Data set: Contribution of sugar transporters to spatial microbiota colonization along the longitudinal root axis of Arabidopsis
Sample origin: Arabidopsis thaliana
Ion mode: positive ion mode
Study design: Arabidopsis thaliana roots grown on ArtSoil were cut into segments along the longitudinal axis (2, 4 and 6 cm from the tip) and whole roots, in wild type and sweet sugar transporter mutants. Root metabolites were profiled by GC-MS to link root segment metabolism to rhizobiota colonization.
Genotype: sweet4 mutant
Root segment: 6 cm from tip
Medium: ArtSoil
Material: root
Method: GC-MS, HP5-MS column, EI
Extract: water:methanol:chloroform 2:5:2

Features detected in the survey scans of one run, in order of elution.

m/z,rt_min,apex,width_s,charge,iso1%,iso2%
142.0,5.11,2.3e3,2,-,-,-
99.0,5.12,9.1e3,2,-,-,-
157.0,5.12,8.7e3,1,-,-,-
141.0,5.12,8.1e3,1,-,-,-
111.0,5.12,5.7e3,2,-,-,-
156.0,5.12,4.5e3,1,-,-,-
139.0,5.12,3.8e3,1,-,-,-
129.0,5.12,2.3e3,1,-,-,-
158.0,5.12,1.9e3,2,-,-,-
159.0,5.12,1.9e3,2,-,-,-
192.0,5.12,1.6e4,1,-,-,-
94.6,5.12,1.4e4,1,-,-,-
162.0,5.12,1.3e4,1,-,-,-
166.0,5.12,1.3e4,1,1,13,5
138.0,5.12,1.2e4,1,-,-,-
137.0,5.12,1.1e4,1,-,-,-
208.0,5.12,9.7e3,1,1,23,11
115.0,5.12,5.6e3,2,-,-,-
66.9,5.12,5.2e3,2,-,-,-
121.0,5.12,4.5e3,2,-,-,-
123.0,5.12,2.3e3,1,-,-,-
96.9,5.12,3.6e3,2,-,-,-
237.0,5.12,1.8e3,1,-,-,-
98.1,5.13,4.2e3,3,-,-,-
129.1,5.15,2.4e3,2,-,-,-
159.0,5.16,2.8e3,1,-,-,-
89.0,5.16,8.5e3,2,-,-,-
142.1,5.17,2.1e3,1,-,-,-
221.0,5.18,2.4e3,1,-,-,-
154.1,5.20,4.1e3,5,-,-,-
173.0,5.22,3.1e3,1,-,-,-
117.0,5.23,1.1e4,2,-,-,-
133.0,5.24,1.1e4,2,-,-,-
106.0,5.24,5.5e3,2,-,-,-
105.0,5.24,5.0e3,2,-,-,-
191.0,5.24,1.1e4,2,1,21,14
99.0,5.26,2.7e3,2,-,-,-
189.0,5.29,5.3e3,1,1,22,-
204.1,5.29,1.0e4,1,1,20,12
159.1,5.29,1.1e4,1,1,21,-
